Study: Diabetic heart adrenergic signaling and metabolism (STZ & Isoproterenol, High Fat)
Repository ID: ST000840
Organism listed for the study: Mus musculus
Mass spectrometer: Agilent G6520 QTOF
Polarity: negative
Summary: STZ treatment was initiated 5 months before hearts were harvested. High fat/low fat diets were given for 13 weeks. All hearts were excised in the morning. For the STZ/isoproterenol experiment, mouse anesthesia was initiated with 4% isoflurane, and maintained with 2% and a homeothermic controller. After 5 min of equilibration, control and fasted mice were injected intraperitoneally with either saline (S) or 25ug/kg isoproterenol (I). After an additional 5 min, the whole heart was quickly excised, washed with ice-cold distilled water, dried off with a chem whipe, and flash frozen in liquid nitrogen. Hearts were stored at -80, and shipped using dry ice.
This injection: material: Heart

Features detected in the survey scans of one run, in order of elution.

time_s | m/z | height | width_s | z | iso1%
141 | 779.355 | 1.3e3 | 8 | - | -
141 | 468.269 | 1.3e3 | 6 | - | -
141 | 749.349 | 1.3e3 | 6 | - | -
141 | 711.317 | 1.2e3 | 4 | - | -
141 | 767.344 | 1.1e3 | 8 | - | -
141 | 471.202 | 1.1e3 | 11 | - | -
141 | 675.316 | 1.1e3 | 6 | - | -
141 | 539.256 | 1.1e3 | 8 | - | -
141 | 555.256 | 1.1e3 | 6 | - | -
141 | 823.381 | 1.0e3 | 6 | - | -
141 | 645.289 | 1.0e3 | 5 | - | -
141 | 783.361 | 1.0e3 | 4 | - | -
141 | 571.259 | 9.9e2 | 8 | - | -
141 | 747.363 | 9.8e2 | 16 | - | -
141 | 452.277 | 9.7e2 | 7 | - | -
141 | 821.384 | 9.5e2 | 6 | - | -
141 | 403.162 | 9.4e2 | 8 | - | -
141 | 453.235 | 9.1e2 | 6 | - | -
141 | 481.225 | 9.0e2 | 14 | - | -
141 | 735.347 | 8.6e2 | 9 | - | -
141 | 953.450 | 8.4e2 | 5 | - | -
141 | 801.379 | 8.4e2 | 6 | - | -
141 | 751.353 | 8.1e2 | 6 | - | -
141 | 785.372 | 7.9e2 | 4 | - | -
141 | 155.071 | 5.9e2 | 5 | - | -
141 | 643.302 | 5.6e2 | 10 | - | -
141 | 765.938 | 5.6e2 | 17 | - | -
142 | 152.883 | 1.3e3 | 3 | - | -
142 | 312.909 | 1.3e3 | 4 | - | -
142 | 595.275 | 1.1e3 | 6 | - | -
142 | 359.125 | 9.8e2 | 11 | - | -
143 | 417.321 | 1.1e3 | 8 | - | -
145 | 248.972 | 1.2e3 | 22 | - | -
146 | 305.082 | 1.2e3 | 4 | - | -
146 | 581.960 | 9.6e2 | 17 | - | -
147 | 199.805 | 8.4e2 | 64 | - | -
149 | 281.249 | 7.1e2 | 24 | - | -
149 | 380.974 | 7.0e2 | 6 | - | -
150 | 136.932 | 1.2e3 | 6 | - | -
150 | 130.993 | 9.6e2 | 20 | - | -
150 | 160.842 | 8.5e2 | 37 | - | -
150 | 180.990 | 7.6e2 | 7 | - | -
150 | 132.897 | 6.6e2 | 9 | - | -
151 | 844.946 | 1.2e3 | 18 | - | -
151 | 330.924 | 7.9e2 | 5 | - | -
152 | 162.840 | 8.1e2 | 65 | - | -
152 | 894.939 | 7.2e2 | 15 | - | -
152 | 580.966 | 6.0e2 | 10 | - | -
153 | 744.953 | 8.1e2 | 20 | - | -
153 | 730.954 | 7.8e2 | 14 | - | -
154 | 176.895 | 7.6e2 | 9 | - | -
154 | 694.956 | 5.9e2 | 6 | - | -
157 | 195.906 | 8.8e2 | 26 | - | -
157 | 158.059 | 8.1e2 | 11 | - | -
157 | 302.928 | 5.6e2 | 12 | - | -
158 | 413.105 | 9.7e2 | 19 | - | -
158 | 480.971 | 8.5e2 | 13 | - | -
158 | 380.978 | 8.3e2 | 17 | - | -
158 | 494.965 | 5.6e2 | 12 | - | -
159 | 430.976 | 8.7e2 | 20 | - | -
159 | 691.972 | 7.6e2 | 20 | - | -
160 | 176.899 | 9.3e2 | 5 | - | -
160 | 256.241 | 6.4e2 | 10 | - | -
162 | 256.235 | 7.6e2 | 19 | - | -
162 | 316.885 | 6.9e2 | 10 | - | -
162 | 249.037 | 5.8e2 | 11 | - | -
163 | 312.909 | 9.1e2 | 15 | - | -
164 | 171.137 | 6.7e2 | 31 | - | -
164 | 196.904 | 5.9e2 | 20 | - | -
165 | 208.072 | 1.3e3 | 114 | - | -
165 | 325.030 | 9.7e2 | 26 | - | -
165 | 208.936 | 7.1e2 | 10 | - | -
167 | 180.990 | 7.2e2 | 22 | - | -
167 | 311.168 | 6.2e2 | 31 | - | -
167 | 1161.991 | 5.6e2 | 51 | - | -
168 | 330.975 | 9.7e2 | 28 | - | -
169 | 293.177 | 7.8e2 | 6 | - | -
169 | 272.883 | 7.5e2 | 20 | - | -
169 | 275.109 | 6.7e2 | 20 | - | -
171 | 845.608 | 8.3e2 | 16 | - | -
171 | 280.986 | 7.9e2 | 17 | - | -
171 | 727.993 | 7.1e2 | 16 | - | -
173 | 176.897 | 1.2e3 | 11 | - | -
173 | 465.145 | 8.0e2 | 7 | - | -
173 | 480.973 | 7.0e2 | 21 | - | -
173 | 637.209 | 6.4e2 | 57 | - | -
174 | 330.918 | 8.8e2 | 22 | - | -
174 | 249.032 | 7.0e2 | 11 | - | -
174 | 332.915 | 6.0e2 | 16 | - | -
174 | 828.990 | 5.8e2 | 73 | - | -
175 | 176.984 | 8.0e2 | 49 | - | -
175 | 871.631 | 6.7e2 | 12 | - | -
176 | 233.002 | 9.0e2 | 31 | - | -
176 | 312.910 | 8.6e2 | 27 | - | -
176 | 249.037 | 8.3e2 | 27 | - | -
177 | 635.209 | 1.2e3 | 285 | 1 | 43
177 | 195.904 | 7.8e2 | 8 | - | -
177 | 599.231 | 6.6e2 | 16 | - | -
178 | 227.201 | 8.2e2 | 55 | - | -
178 | 430.975 | 8.1e2 | 28 | - | -
